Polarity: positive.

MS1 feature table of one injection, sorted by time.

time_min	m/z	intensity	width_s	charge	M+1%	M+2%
17.10	732.710	3.3e1	4	-	-	-
17.10	586.531	3.3e1	5	-	-	-
17.10	585.501	3.0e1	7	-	-	-
17.10	506.464	2.4e1	10	-	-	-
17.10	719.549	2.2e1	7	-	-	-
17.10	149.934	1.5e1	7	-	-	-
17.11	567.566	3.9e1	8	-	-	-
17.11	512.525	3.7e1	14	-	-	-
17.11	571.484	3.1e1	5	-	-	-
17.11	597.617	2.6e1	4	-	-	-
17.11	737.739	1.5e1	5	-	-	-
17.11	647.626	4.8e1	19	-	-	-
17.11	613.535	3.6e1	6	-	-	-
17.11	445.316	3.4e1	6	-	-	-
17.11	558.497	3.2e1	4	-	-	-
17.11	532.477	3.0e1	5	-	-	-
17.11	265.965	2.9e1	4	-	-	-
17.11	112.090	2.6e1	4	-	-	-
17.11	556.577	2.4e1	6	-	-	-
17.11	518.465	1.9e1	7	-	-	-
17.11	103.957	1.8e1	2	-	-	-
17.11	136.024	1.4e1	3	-	-	-
17.11	438.380	1.3e1	3	-	-	-
17.12	523.496	3.6e1	15	-	-	-
17.12	627.570	3.3e1	6	-	-	-
17.12	569.578	2.6e1	2	-	-	-
17.12	371.285	2.5e1	7	-	-	-
17.12	507.463	2.1e1	9	-	-	-
17.12	795.577	2.0e1	3	-	-	-
17.12	555.574	1.9e1	6	-	-	-
17.12	400.312	1.2e1	5	-	-	-
17.12	704.531	1.0e1	3	-	-	-
17.13	619.591	5.0e1	8	-	-	-
17.13	401.293	4.3e1	3	-	-	-
17.13	557.466	2.5e1	5	-	-	-
17.13	597.502	1.8e1	9	-	-	-
17.13	147.934	1.8e1	4	-	-	-
17.14	588.550	4.5e1	16	-	-	-
17.14	688.675	4.4e1	5	-	-	-
17.14	670.623	3.9e1	7	-	-	-
17.14	547.502	3.3e1	5	-	-	-
17.14	641.567	3.2e1	5	-	-	-
17.14	520.490	3.1e1	7	-	-	-
17.14	399.315	3.1e1	6	-	-	-
17.14	526.437	2.2e1	4	-	-	-
17.14	519.464	2.2e1	5	-	-	-
17.15	637.640	5.0e1	17	-	-	-
17.15	548.518	4.6e1	36	-	-	-
17.15	579.566	4.3e1	5	-	-	-
17.15	643.588	4.2e1	7	-	-	-
17.15	736.555	4.1e1	3	-	-	-
17.15	702.680	4.0e1	6	-	-	-
17.15	560.513	3.6e1	4	-	-	-
17.15	737.551	3.1e1	5	-	-	-
17.15	509.488	2.2e1	6	-	-	-
17.15	533.358	2.0e1	6	-	-	-
17.15	776.610	1.5e1	4	-	-	-
17.16	633.607	5.1e1	10	-	-	-
17.16	644.599	4.9e1	4	-	-	-
17.16	718.725	2.8e1	9	-	-	-
17.16	715.653	2.5e1	5	-	-	-
17.16	393.301	2.2e1	9	-	-	-
17.16	102.093	2.1e1	14	-	-	-
17.17	753.523	4.7e1	4	-	-	-
17.17	406.333	3.4e1	9	-	-	-
17.17	697.530	2.8e1	5	-	-	-
17.17	746.536	2.5e1	4	-	-	-
17.17	570.612	2.0e1	5	-	-	-
17.17	477.416	1.3e1	6	-	-	-
17.17	631.588	5.0e1	22	-	-	-
17.17	441.306	4.4e1	13	-	-	-
17.17	443.336	3.6e1	4	-	-	-
17.17	217.104	3.0e1	4	-	-	-
17.17	429.318	3.0e1	6	-	-	-
17.17	774.548	3.0e1	5	-	-	-
17.17	707.500	2.4e1	10	-	-	-
17.17	505.443	1.6e1	5	-	-	-
17.17	408.370	1.3e1	6	-	-	-
17.18	623.626	4.6e1	14	-	-	-
17.18	182.193	4.4e1	2	-	-	-
17.18	561.505	4.2e1	2	-	-	-
17.18	1347.878	2.0e1	2	-	-	-
17.18	731.501	2.0e1	7	-	-	-
17.18	738.704	1.9e1	3	-	-	-
17.19	565.552	4.6e1	20	-	-	-
17.19	642.588	4.2e1	5	-	-	-
17.19	600.535	4.1e1	4	-	-	-
17.19	385.298	3.8e1	14	-	-	-
17.19	510.504	3.3e1	2	-	-	-
17.19	586.532	3.3e1	7	-	-	-
17.19	391.287	2.9e1	6	-	-	-
17.19	693.690	2.5e1	4	-	-	-
17.19	724.683	2.2e1	5	-	-	-
17.19	226.954	1.5e1	3	-	-	-
17.20	680.681	5.0e1	6	-	-	-
17.20	536.522	4.4e1	7	-	-	-
17.20	498.393	2.1e1	5	-	-	-
17.21	551.518	3.8e1	5	-	-	-
17.21	559.499	2.7e1	9	-	-	-
17.21	556.589	2.2e1	6	-	-	-
17.21	611.517	2.2e1	4	-	-	-
17.21	215.127	1.2e1	6	-	-	-
17.22	721.534	4.0e1	3	-	-	-
17.22	698.642	3.1e1	4	-	-	-
17.22	677.668	3.0e1	10	-	-	-
17.22	313.239	2.9e1	10	-	-	-
17.22	749.539	2.2e1	3	-	-	-
17.22	603.552	5.0e1	5	-	-	-
17.22	657.605	3.9e1	12	-	-	-
17.22	663.654	3.8e1	4	-	-	-
17.22	217.109	2.8e1	3	-	-	-
17.22	742.687	2.5e1	5	-	-	-
17.23	659.603	5.0e1	3	-	-	-
17.23	649.642	4.5e1	7	-	-	-
17.23	643.578	3.7e1	6	-	-	-
17.23	684.208	3.4e1	8	-	-	-
17.23	684.653	3.1e1	4	-	-	-
17.23	521.476	2.6e1	4	-	-	-
17.23	685.208	2.5e1	5	-	-	-
17.23	555.463	1.9e1	4	-	-	-
17.23	505.446	1.7e1	3	-	-	-
17.23	833.624	1.0e1	5	-	-	-
17.24	524.515	4.5e1	9	-	-	-
17.24	443.330	3.7e1	5	-	-	-
17.24	563.539	3.5e1	5	-	-	-
17.24	531.383	3.1e1	8	-	-	-
17.24	557.479	2.8e1	7	-	-	-
17.24	493.458	2.2e1	4	-	-	-
17.24	517.438	2.1e1	5	-	-	-
17.24	772.675	1.9e1	5	-	-	-
17.25	635.632	5.2e1	11	-	-	-
17.25	563.527	4.7e1	17	-	-	-
17.25	601.542	4.2e1	10	-	-	-
17.25	413.273	4.0e1	12	-	-	-
17.25	487.360	3.8e1	8	-	-	-
17.25	385.302	3.8e1	5	-	-	-
17.25	600.552	3.7e1	8	-	-	-
17.25	508.480	2.8e1	7	-	-	-
17.25	626.555	2.7e1	3	-	-	-
17.25	686.208	2.0e1	2	-	-	-
17.25	304.979	1.6e1	5	-	-	-
17.25	834.642	1.4e1	5	-	-	-
17.26	656.606	4.4e1	20	-	-	-
17.26	668.623	4.2e1	5	-	-	-
17.26	587.520	3.8e1	19	-	-	-
17.26	549.516	3.7e1	10	-	-	-
17.26	146.984	3.7e1	15	-	-	-
17.26	651.653	3.6e1	5	-	-	-
17.26	698.225	2.9e1	8	-	-	-
17.26	626.654	2.8e1	3	-	-	-
17.26	530.459	1.9e1	4	-	-	-
17.26	103.960	1.9e1	4	-	-	-
17.27	561.514	4.1e1	7	-	-	-
17.27	597.613	4.0e1	13	-	-	-
17.27	589.539	3.8e1	7	-	-	-
17.27	719.552	3.6e1	5	-	-	-
17.27	429.314	3.0e1	5	-	-	-
17.27	498.497	2.9e1	5	-	-	-
17.27	598.621	2.7e1	5	-	-	-
17.27	683.636	2.4e1	4	-	-	-
17.27	112.090	2.3e1	17	-	-	-
17.27	158.969	1.6e1	14	-	-	-
17.27	486.505	1.5e1	3	-	-	-
17.28	688.669	5.0e1	6	-	-	-
17.28	553.549	4.8e1	17	-	-	-
17.28	547.500	4.6e1	5	-	-	-
17.28	695.510	4.5e1	4	-	-	-
17.28	629.573	4.4e1	24	-	-	-
17.28	560.513	4.1e1	3	-	-	-
17.28	696.647	3.9e1	3	-	-	-
17.28	641.580	3.6e1	5	-	-	-
17.28	535.506	3.5e1	10	-	-	-
17.28	510.500	3.4e1	7	-	-	-
17.28	546.502	3.3e1	7	-	-	-
17.28	682.616	3.1e1	3	-	-	-
17.28	355.285	2.4e1	5	-	-	-
17.28	265.968	2.4e1	7	-	-	-
17.28	357.266	4.0e1	10	-	-	-
17.28	677.642	3.9e1	5	-	-	-
17.28	339.350	3.2e1	8	-	-	-
17.28	532.490	2.6e1	6	-	-	-
17.28	391.292	2.2e1	6	-	-	-
17.28	518.457	1.8e1	5	-	-	-
17.28	492.435	1.5e1	4	-	-	-
17.29	581.580	5.0e1	11	-	-	-
17.29	617.580	4.1e1	5	-	-	-
17.29	551.536	3.5e1	4	-	-	-
17.29	628.583	3.5e1	4	-	-	-
17.29	520.482	3.2e1	9	-	-	-
17.29	419.325	3.0e1	4	-	-	-
17.29	698.659	2.9e1	8	-	-	-
17.29	341.266	1.8e1	5	-	-	-
17.30	565.542	5.0e1	4	-	-	-
17.30	401.295	4.7e1	5	-	-	-
17.30	642.595	4.0e1	6	-	-	-
17.30	385.293	2.8e1	7	-	-	-
17.30	506.475	2.1e1	3	-	-	-
17.31	102.092	2.7e1	9	-	-	-
17.31	748.744	2.6e1	6	-	-	-
17.31	500.531	1.4e1	4	-	-	-
